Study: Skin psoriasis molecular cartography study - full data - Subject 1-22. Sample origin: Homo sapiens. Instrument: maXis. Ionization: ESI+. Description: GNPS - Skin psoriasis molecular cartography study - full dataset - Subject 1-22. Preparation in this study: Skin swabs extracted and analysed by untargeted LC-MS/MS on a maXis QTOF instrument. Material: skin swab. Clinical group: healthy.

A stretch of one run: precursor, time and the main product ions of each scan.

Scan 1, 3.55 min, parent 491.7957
[
89.0612,242;
102.0670,195;
133.0842,215;
135.0922,183;
147.0429,170;
177.1093,999;
191.0776,340;
195.1180,220;
221.1379,390;
232.1241,168;
254.1413,621;
277.1090,294;
283.1813,264;
353.2273,158
]

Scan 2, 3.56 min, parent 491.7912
[
89.0594,425;
133.0874,894;
166.0926,157;
177.1125,999;
178.1129,294;
221.1344,356;
232.1251,229;
233.0713,174;
254.1418,174;
257.0756,178;
283.1730,152;
321.1194,206;
472.2835,176;
483.7731,150
]

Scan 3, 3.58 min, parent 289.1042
[
136.0766,66;
154.9995,69;
171.0118,81;
196.0899,53;
232.1050,101;
255.1566,69;
265.0609,72;
266.9033,82;
273.1905,88;
275.0403,48;
287.0842,74;
287.1876,41;
289.1068,999
]

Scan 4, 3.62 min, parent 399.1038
[
204.0361,145;
211.1332,43;
216.9115,228;
218.0534,362;
233.0928,188;
237.1842,101;
288.1082,54;
292.7029,40;
325.1593,138;
347.2151,185;
368.0726,271;
383.1557,87;
396.3052,177;
399.1028,999
]

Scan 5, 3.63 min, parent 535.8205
[
89.0598,393;
133.0867,866;
175.0932,109;
177.1127,999;
211.0982,119;
221.1402,326;
232.1037,133;
232.1251,130;
283.1746,111;
305.1570,121;
327.2035,229;
353.2176,128;
527.7993,174;
535.8228,290
]

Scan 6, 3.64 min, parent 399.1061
[
127.0869,127;
175.1332,104;
177.1166,118;
195.1038,116;
197.0805,119;
204.0396,203;
205.0418,95;
218.0557,74;
235.1026,87;
259.0921,72;
323.1727,97;
361.2321,83;
397.1438,87;
399.1085,999
]

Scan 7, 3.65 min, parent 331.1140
[
111.0763,236;
127.1130,294;
137.0595,403;
146.0305,262;
161.0655,356;
165.0703,243;
179.0937,291;
253.0854,999;
254.0953,385;
279.1889,378;
285.1075,280;
287.1275,342;
313.1094,836;
329.2014,309
]

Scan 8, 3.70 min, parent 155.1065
[
85.0251,124;
93.0693,126;
95.0831,182;
97.0648,104;
99.0843,167;
109.1028,206;
113.0652,90;
119.0828,145;
127.1103,84;
137.0914,49;
155.1049,999
]

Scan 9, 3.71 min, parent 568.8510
[
89.0591,557;
117.0908,223;
133.0872,999;
134.0874,179;
155.0974,124;
167.0724,130;
177.1114,518;
179.1159,152;
184.0700,125;
221.1349,249;
223.1526,201;
243.1582,130;
265.1644,228;
344.2254,130
]

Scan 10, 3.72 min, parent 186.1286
[
79.0211,348;
139.1107,173;
140.1095,160;
145.1042,339;
154.0627,133;
162.0013,127;
163.0279,185;
163.1150,696;
164.1179,218;
167.1022,194;
181.1227,448;
182.1280,133;
184.1138,139;
186.1297,999
]

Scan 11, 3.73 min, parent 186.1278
[
75.0271,109;
95.0832,99;
114.9676,97;
121.0676,101;
127.0933,112;
145.1052,228;
146.1053,110;
151.0713,109;
163.1154,999;
179.1050,82;
180.0240,87;
181.1271,115;
182.1343,97;
186.1282,944
]

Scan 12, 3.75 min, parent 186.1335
[
79.0248,128;
93.0347,105;
99.0642,91;
107.0542,107;
127.0885,193;
141.1203,86;
144.0840,84;
145.1058,261;
163.1135,999;
164.1184,70;
181.0176,88;
181.1234,93;
182.1212,58;
186.1305,699
]

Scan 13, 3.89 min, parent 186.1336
[
127.0928,91;
145.1035,135;
163.0034,42;
163.1145,999;
164.1171,141;
165.1137,71;
181.1263,403;
182.1226,63;
186.1312,991
]

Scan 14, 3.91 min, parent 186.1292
[
84.9647,80;
93.0718,101;
117.0733,99;
127.0926,144;
146.1140,113;
153.0944,113;
162.1028,113;
163.1158,999;
164.1189,432;
167.1068,72;
181.1242,471;
186.1299,536
]

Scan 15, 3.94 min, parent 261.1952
[
203.1257,80;
225.0712,88;
228.1535,115;
237.0898,167;
243.0455,54;
245.1201,97;
261.1961,999
]

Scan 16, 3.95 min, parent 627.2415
[
128.0310,61;
163.0768,73;
167.0715,136;
177.0593,108;
181.0482,123;
181.0867,194;
191.0690,332;
192.0750,114;
209.0821,999;
210.0821,170;
325.0979,61;
357.1433,69;
417.1538,220;
418.1638,111
]

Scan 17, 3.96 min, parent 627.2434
[
93.0344,64;
167.0698,134;
177.0540,157;
181.0518,226;
181.0843,144;
191.0703,106;
192.0777,134;
209.0812,999;
210.0835,123;
235.0983,61;
263.0911,93;
385.1368,62;
417.1562,230;
418.1574,130
]

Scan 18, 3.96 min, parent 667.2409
[
161.0535,872;
167.0686,409;
184.0738,590;
205.0490,445;
225.0813,581;
277.0952,572;
313.1122,481;
346.1526,563;
405.1895,972;
440.1497,963;
441.1562,999;
513.0143,454;
517.1395,436;
639.2214,518
]

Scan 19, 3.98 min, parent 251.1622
[
101.0585,140;
117.0993,109;
173.0006,157;
191.1157,96;
193.1218,87;
203.0736,126;
251.1594,999
]

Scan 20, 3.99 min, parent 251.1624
[
216.1791,54;
217.0641,65;
230.0729,53;
233.1496,100;
251.1602,999
]

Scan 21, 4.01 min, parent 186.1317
[
121.0652,49;
125.0992,39;
127.0930,56;
128.1015,44;
145.1074,124;
151.0695,45;
154.9585,37;
163.1136,850;
164.1216,174;
165.0286,47;
180.0205,63;
181.1227,332;
182.1248,43;
186.1295,999
]

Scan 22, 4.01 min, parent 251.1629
[
175.9760,89;
177.1595,126;
215.1248,58;
235.1709,61;
249.1508,130;
251.1611,999
]

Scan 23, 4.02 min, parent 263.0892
[
99.0473,122;
154.9837,94;
163.0823,149;
175.0391,128;
175.0785,314;
177.0548,100;
177.1288,113;
192.0799,252;
206.0623,124;
221.0802,94;
241.0933,111;
245.0817,999;
261.1960,190;
263.0918,333
]

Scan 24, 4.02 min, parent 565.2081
[
89.0617,209;
131.0712,144;
133.0858,999;
153.0558,192;
166.0903,157;
174.0732,156;
177.1104,956;
221.1375,324;
239.1526,146;
276.1568,154;
323.0906,471;
324.0910,207;
355.1172,597;
385.1250,298
]

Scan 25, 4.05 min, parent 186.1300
[
99.0821,48;
113.0238,38;
114.9720,41;
122.0712,39;
136.0883,67;
145.1043,70;
146.1079,54;
163.1138,952;
164.1170,140;
169.0840,53;
180.0170,69;
181.1234,330;
182.1254,73;
186.1313,999
]

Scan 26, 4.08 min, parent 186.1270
[
93.0368,57;
115.9797,36;
127.0952,52;
145.1060,58;
145.8698,40;
146.1097,55;
163.1127,751;
164.1107,72;
167.1401,62;
169.0919,40;
181.1236,180;
181.9525,41;
182.1260,227;
186.1302,999
]

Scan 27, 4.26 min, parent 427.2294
[
165.0562,97;
173.0625,110;
179.0682,147;
179.1091,82;
189.0961,149;
195.0916,86;
245.0356,134;
283.1281,105;
327.1848,97;
359.1413,102;
407.0345,115;
409.2766,100;
425.1669,84;
427.2274,999
]

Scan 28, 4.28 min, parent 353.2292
[
209.1097,64;
211.1717,50;
213.0742,46;
223.1321,64;
275.0047,67;
311.2139,45;
316.1833,37;
331.2341,71;
333.2031,65;
336.1533,50;
348.0142,60;
351.2112,59;
353.2279,999
]

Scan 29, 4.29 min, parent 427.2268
[
117.0903,597;
181.0853,658;
189.1240,950;
191.1389,877;
199.1505,999;
203.1446,634;
210.0892,670;
211.0957,512;
217.1430,512;
251.0751,622;
263.0699,804;
267.1237,512;
373.2041,719;
394.0554,597
]

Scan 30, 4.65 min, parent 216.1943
[
139.0323,63;
156.0509,93;
169.9494,61;
198.1808,109;
199.1724,187;
200.1701,167;
216.1930,999
]
